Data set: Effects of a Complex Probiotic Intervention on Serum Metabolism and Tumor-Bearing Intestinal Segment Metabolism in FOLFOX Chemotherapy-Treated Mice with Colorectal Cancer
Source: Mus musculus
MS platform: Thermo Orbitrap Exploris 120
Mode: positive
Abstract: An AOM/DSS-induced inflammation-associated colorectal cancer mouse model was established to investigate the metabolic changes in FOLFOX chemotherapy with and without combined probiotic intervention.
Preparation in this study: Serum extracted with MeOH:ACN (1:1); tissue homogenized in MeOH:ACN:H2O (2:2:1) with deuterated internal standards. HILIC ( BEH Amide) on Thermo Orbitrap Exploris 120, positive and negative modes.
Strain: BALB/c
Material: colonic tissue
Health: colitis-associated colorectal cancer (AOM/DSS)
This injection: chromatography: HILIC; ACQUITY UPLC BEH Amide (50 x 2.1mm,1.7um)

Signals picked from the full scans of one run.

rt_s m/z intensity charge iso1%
238 411.224 1.4e5 - -
239 284.085 3.8e5 - -
239 245.124 2.5e5 - -
239 347.204 1.9e5 - -
239 227.064 1.6e5 - -
239 270.070 1.3e5 - -
240 205.082 1.9e6 1 7
240 229.118 1.7e6 1 11
240 274.103 8.7e5 - -
240 367.198 6.6e5 1 19
240 374.203 5.2e5 - -
240 151.116 4.3e5 - -
240 323.102 4.0e5 - -
240 244.093 3.1e5 - -
240 248.088 1.6e5 - -
240 275.135 1.6e5 - -
240 188.055 1.5e5 - -
241 262.888 1.5e6 - -
241 231.097 1.5e6 1 9
241 120.065 1.1e6 - -
241 158.912 8.7e5 - -
241 128.070 7.0e5 - -
241 322.070 5.3e5 - -
241 447.220 4.9e5 - -
241 398.811 4.8e5 - -
241 382.837 4.5e5 - -
241 336.087 3.7e5 - -
241 256.094 3.2e5 - -
241 288.065 2.8e5 - -
241 242.079 2.8e5 - -
241 136.061 2.7e5 - -
241 249.108 2.3e5 - -
241 132.066 2.3e5 - -
241 414.786 1.9e5 - -
241 240.906 1.9e5 - -
241 174.886 1.7e5 - -
241 159.066 1.6e5 - -
241 123.055 1.6e5 - -
241 521.101 1.4e5 - -
241 264.884 1.3e5 - -
241 297.897 1.3e5 - -
241 142.938 2.0e6 - -
241 235.092 1.5e6 1 9
241 278.862 1.1e6 - -
241 132.102 1.1e6 1 7
241 247.094 5.6e5 - -
241 164.045 5.1e5 - -
241 272.088 5.1e5 - -
241 565.138 4.6e5 - -
241 294.836 3.1e5 - -
241 202.997 2.6e5 - -
241 218.975 2.5e5 - -
241 280.858 1.4e5 - -
241 87.055 1.4e5 - -
242 262.103 1.4e6 1 10
242 164.920 9.5e5 - -
242 180.894 5.3e5 - -
242 381.115 4.9e5 - -
242 332.156 4.6e5 - -
242 341.182 2.1e5 - -
242 191.066 2.0e5 - -
242 196.868 1.9e5 - -
242 289.114 1.8e5 - -
242 120.011 1.7e5 - -
243 298.101 2.0e5 - -
243 433.204 1.7e5 - -
243 224.103 1.7e5 - -
243 346.172 1.5e5 - -
243 403.194 1.3e5 - -
243 246.156 2.2e6 1 8
243 300.203 5.2e5 1 12
243 363.187 3.1e5 - -
243 133.097 2.1e5 - -
243 414.246 2.1e5 - -
243 418.205 1.8e5 - -
243 111.055 1.4e5 - -
244 276.192 7.6e5 - -
244 261.119 4.5e5 - -
244 203.102 4.2e5 - -
244 411.745 3.1e5 2 57
244 397.208 2.8e5 - -
244 430.193 2.8e5 - -
244 221.113 2.8e5 - -
244 156.964 2.5e5 - -
244 404.213 2.2e5 - -
244 178.945 1.7e5 - -
244 199.969 1.7e5 - -
244 278.160 1.6e5 - -
244 388.230 1.6e5 - -
245 335.074 2.2e6 - -
245 188.176 2.0e6 1 9
245 357.056 9.8e5 - -
245 379.038 4.6e5 - -
245 292.114 4.6e5 - -
245 370.052 3.8e5 - -
245 426.048 2.2e5 - -
245 302.171 1.8e5 - -
245 359.204 1.6e5 - -
245 329.157 1.4e5 - -
245 418.241 1.3e5 - -
245 247.129 9.6e5 - -
246 324.059 6.3e5 1 11
246 346.040 3.9e5 - -
246 214.969 3.0e5 - -
246 211.191 1.5e5 - -
246 230.943 1.5e5 - -
247 177.123 8.4e5 1 8
247 250.645 3.0e5 - -
247 107.967 2.9e5 - -
247 405.197 2.7e5 - -
247 216.985 2.4e5 - -
247 333.188 1.7e5 - -
247 633.332 1.4e5 - -
248 317.193 8.5e5 1 13
248 180.088 6.1e5 - -
248 416.225 3.4e5 - -
248 246.108 2.3e5 - -
248 626.308 2.0e5 - -
248 112.050 1.9e5 - -
248 568.139 2.7e5 - -
248 184.958 2.3e5 - -
248 233.113 1.7e5 - -
248 289.187 1.7e5 - -
249 262.151 1.3e6 - -
249 315.080 4.6e5 - -
249 568.185 3.7e5 - -
249 331.045 3.0e5 - -
249 244.022 2.3e5 - -
249 290.964 1.9e5 - -
249 475.263 1.8e5 - -
249 266.003 1.8e5 - -
249 546.203 1.4e5 - -
250 290.146 7.7e5 1 10
250 489.115 5.4e5 - -
250 275.160 5.0e5 - -
250 274.990 3.1e5 - -
250 270.169 2.0e5 2 28
251 261.156 2.3e6 1 9
251 361.079 2.3e6 1 12
251 339.097 1.7e6 1 11
251 174.135 1.0e6 1 7
251 345.071 7.4e5 1 11
251 377.053 6.8e5 - -
251 383.061 4.1e5 - -
251 399.035 2.2e5 - -
251 404.226 1.9e5 - -
251 143.081 1.6e5 - -
251 405.043 1.5e5 - -
251 405.209 1.3e5 - -
251 247.094 2.0e6 1 10
251 374.215 4.8e5 1 18
251 204.087 2.8e5 - -
251 447.068 2.7e5 - -
251 357.225 1.7e5 - -
252 356.076 1.2e6 - -
252 378.058 5.4e5 - -
252 156.149 3.3e5 - -
252 245.149 2.1e5 - -
252 544.284 2.0e5 - -
252 343.234 1.9e5 - -
252 400.040 1.9e5 - -
252 323.169 1.6e5 - -
253 349.054 6.3e5 1 10
253 532.284 1.4e5 - -
253 137.107 1.4e5 - -
253 308.102 1.5e6 - -
253 275.171 9.0e5 1 11
253 343.209 5.7e5 1 13
253 371.036 3.6e5 - -
253 191.139 2.1e5 - -
253 346.027 1.5e5 - -
254 284.053 7.2e5 - -
254 146.165 7.2e5 1 8
254 324.046 5.3e5 - -
254 302.064 2.8e5 - -
254 407.229 2.7e5 1 20
254 134.966 2.6e5 - -
254 375.199 2.6e5 - -
254 531.293 1.9e5 2 64
254 390.210 1.6e5 - -
254 340.020 1.6e5 - -
255 89.107 1.1e6 - -
255 140.093 5.8e5 - -
255 361.183 1.7e5 - -
256 72.081 1.4e6 1 5
256 289.162 1.4e6 1 9
256 263.087 2.9e5 - -
256 397.256 2.9e5 1 24
256 362.203 1.9e5 - -
256 346.208 1.5e5 - -
256 272.172 1.5e6 1 10
256 314.121 9.9e5 1 10
256 110.071 6.6e5 - -
256 176.122 6.6e5 - -
256 147.113 5.8e5 - -
256 299.085 5.4e5 - -
256 159.168 5.3e5 - -
256 137.046 2.7e5 - -
256 315.059 1.7e5 - -
256 376.194 1.7e5 - -
